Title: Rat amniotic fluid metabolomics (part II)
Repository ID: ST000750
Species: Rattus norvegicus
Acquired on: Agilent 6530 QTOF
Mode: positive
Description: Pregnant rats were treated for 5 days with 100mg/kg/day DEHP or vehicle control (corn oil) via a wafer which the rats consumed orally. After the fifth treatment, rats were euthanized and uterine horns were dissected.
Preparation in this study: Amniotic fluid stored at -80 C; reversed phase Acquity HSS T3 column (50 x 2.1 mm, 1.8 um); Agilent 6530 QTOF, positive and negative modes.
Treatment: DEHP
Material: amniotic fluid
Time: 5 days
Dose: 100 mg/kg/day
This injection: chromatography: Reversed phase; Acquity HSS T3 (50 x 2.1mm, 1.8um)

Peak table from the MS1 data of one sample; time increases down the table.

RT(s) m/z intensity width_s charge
80 245.078 3.1e3 5 -
80 162.529 2.3e3 3 -
80 499.211 2.0e3 3 -
80 162.111 1.9e3 13 -
81 267.059 9.1e3 2 -
81 171.063 2.8e3 3 -
81 267.142 2.8e3 4 -
81 158.002 2.0e3 7 -
82 307.049 2.1e3 4 -
83 213.123 4.9e3 9 -
83 184.030 2.3e3 2 -
84 206.101 4.7e3 7 -
84 189.007 4.2e3 5 -
84 138.051 2.9e3 31 -
84 247.049 2.9e3 4 -
84 156.077 2.5e3 7 -
84 142.999 2.1e3 3 -
84 241.154 7.0e3 19 -
84 274.093 2.9e3 8 -
84 201.567 2.5e3 6 -
84 344.134 2.2e3 14 -
85 269.088 2.5e3 24 -
85 188.056 2.1e3 5 -
86 258.109 3.1e3 4 -
86 189.135 2.6e3 15 -
86 186.112 5.5e3 8 1
87 147.075 5.7e3 11 -
87 421.094 4.0e3 14 -
87 281.079 3.1e3 3 -
87 305.100 3.0e3 4 1
87 476.200 2.6e3 8 -
88 578.297 2.5e3 9 -
88 263.195 2.4e3 10 -
88 440.232 2.3e3 9 -
88 285.179 4.8e3 12 -
88 448.210 4.6e3 10 1
88 470.191 3.0e3 10 -
88 329.143 3.0e3 11 -
88 418.250 2.6e3 11 -
88 469.184 2.5e3 4 -
89 454.220 6.1e3 11 -
89 166.072 4.1e3 7 -
89 385.130 2.8e3 5 -
89 188.053 2.5e3 4 -
89 258.107 5.1e3 4 -
89 174.125 1.9e3 11 -
90 216.054 8.6e3 17 1
90 176.066 7.2e3 15 -
90 112.050 4.7e3 10 -
90 231.084 3.4e3 9 -
91 280.091 4.6e3 9 -
91 156.078 2.6e3 23 -
91 301.144 8.4e3 11 -
91 399.112 8.3e3 15 -
91 258.110 4.2e3 4 -
91 347.149 4.0e3 11 -
91 476.204 2.4e3 11 -
91 136.068 2.0e3 5 -
93 433.241 9.5e3 10 1
93 549.343 3.0e3 10 1
93 438.253 2.7e3 10 -
93 447.204 4.0e3 8 -
93 366.692 2.4e3 7 -
94 228.085 5.0e3 5 -
95 405.189 4.2e3 15 -
95 431.212 3.6e3 6 -
95 251.064 9.6e3 16 1
95 203.053 4.6e3 17 -
95 249.055 4.3e3 5 -
95 274.096 3.0e3 8 -
96 291.070 1.0e4 19 1
96 184.028 2.1e3 6 -
96 307.045 3.3e3 16 -
96 300.116 2.1e3 8 -
96 277.176 1.9e3 4 -
96 142.999 1.9e3 3 -
97 146.081 9.5e3 7 -
97 128.070 3.5e3 22 -
97 276.145 2.3e3 6 -
98 129.065 2.5e3 7 -
99 215.027 7.6e3 6 -
100 105.529 1.0e4 6 -
100 150.052 7.9e3 5 2
100 126.038 7.3e3 5 -
100 176.050 6.5e3 11 -
100 130.073 5.0e3 4 -
100 85.015 4.1e3 5 -
100 231.001 2.2e3 3 -
100 140.069 2.7e3 11 -
100 144.066 2.4e3 3 -
101 127.047 2.6e3 6 -
101 194.117 5.0e3 47 1
101 203.066 2.5e3 4 -
102 145.046 2.3e3 9 -
102 169.058 2.3e3 4 -
102 72.081 8.1e3 46 -
102 136.043 4.4e3 9 -
102 192.033 2.2e3 13 -
103 155.058 2.8e3 6 -
104 120.066 2.1e3 31 -
105 189.008 3.9e3 7 -
105 130.083 2.9e3 9 -
105 269.101 9.3e3 7 1
105 147.111 5.3e3 40 -
105 203.075 2.4e3 6 -
106 169.050 1.1e4 6 -
106 221.092 3.5e3 9 -
106 115.039 5.3e3 10 -
106 151.058 3.9e3 13 -
106 141.102 3.0e3 5 -
106 177.949 2.6e3 29 -
107 136.045 5.7e3 10 -
107 173.041 5.2e3 11 -
108 269.091 8.1e3 4 -
108 443.127 5.4e3 4 1
108 284.099 2.7e3 6 -
108 178.124 2.5e3 5 -
109 152.066 2.6e3 41 -
110 307.045 2.0e3 4 -
110 58.066 8.0e3 7 -
110 145.033 7.5e3 5 -
111 206.047 3.1e3 11 -
111 178.122 2.8e3 36 -
111 184.045 4.1e3 4 -
111 316.136 1.9e3 7 -
112 175.118 5.5e3 29 -
112 186.059 2.2e3 10 -
112 144.988 2.0e3 32 -
112 276.144 6.6e3 12 -
113 157.083 2.9e3 9 -
115 249.054 3.5e3 4 -
115 130.085 2.8e3 31 -
115 189.128 2.3e3 15 -
116 375.114 3.5e3 4 1
116 126.087 2.4e3 18 -
116 297.106 1.9e3 7 -
117 155.080 3.5e3 9 -
117 97.970 3.2e3 46 -
117 262.165 3.7e3 7 -
118 110.009 3.7e3 44 -
118 132.003 2.9e3 42 -
119 212.092 5.6e3 6 -
119 177.948 2.3e3 24 -
120 174.991 2.8e3 42 -
122 280.107 2.5e3 9 -
122 170.991 2.1e3 21 -
123 150.058 3.0e3 30 -
124 169.047 8.9e3 4 -
125 297.101 1.1e4 4 1
125 293.071 2.0e3 3 -
126 162.058 2.3e3 9 -
126 143.037 2.0e3 22 -
127 293.074 2.7e3 2 -
128 187.040 2.7e3 7 -
129 147.068 2.9e3 3 -
130 231.074 8.6e3 6 -
130 94.065 6.5e3 9 1
130 136.074 6.6e3 9 -
130 163.087 4.0e3 8 -
130 227.139 2.4e3 13 -
131 220.066 1.9e3 13 -
131 182.985 4.5e3 44 1
131 240.085 2.2e3 6 -
131 127.043 2.0e3 8 -
133 245.149 6.2e3 14 -
133 203.052 3.1e3 31 -
133 161.018 2.6e3 16 -
134 145.045 2.2e3 8 -
134 196.028 3.6e3 15 -
134 241.155 2.5e3 7 -
134 227.136 2.4e3 8 -
135 126.980 4.3e3 45 -
135 185.039 2.5e3 3 -
135 142.965 3.5e3 43 -
135 226.108 3.4e3 4 -
135 185.041 2.4e3 11 -
136 144.101 3.2e3 8 -
136 174.993 2.1e3 6 -
137 158.003 4.7e3 45 -
137 145.046 1.9e3 5 -
138 217.152 2.3e3 2 -
139 172.977 9.3e3 44 -
139 145.043 2.0e3 6 -
139 298.115 1.9e3 5 -
141 320.096 4.1e3 5 -
141 272.136 2.2e3 9 -
143 175.084 4.4e3 11 -
144 311.089 1.1e4 6 -
146 467.050 2.9e3 9 -
146 720.075 1.9e3 7 -
147 248.094 2.8e3 5 -
147 572.118 5.7e3 7 1
147 204.005 4.4e3 9 -
147 685.263 3.6e3 6 -
147 93.039 3.0e3 7 -
147 542.158 2.9e3 7 1
147 484.593 2.4e3 7 -
147 489.032 2.1e3 7 -
147 511.017 2.1e3 6 -
148 369.079 1.2e4 8 1
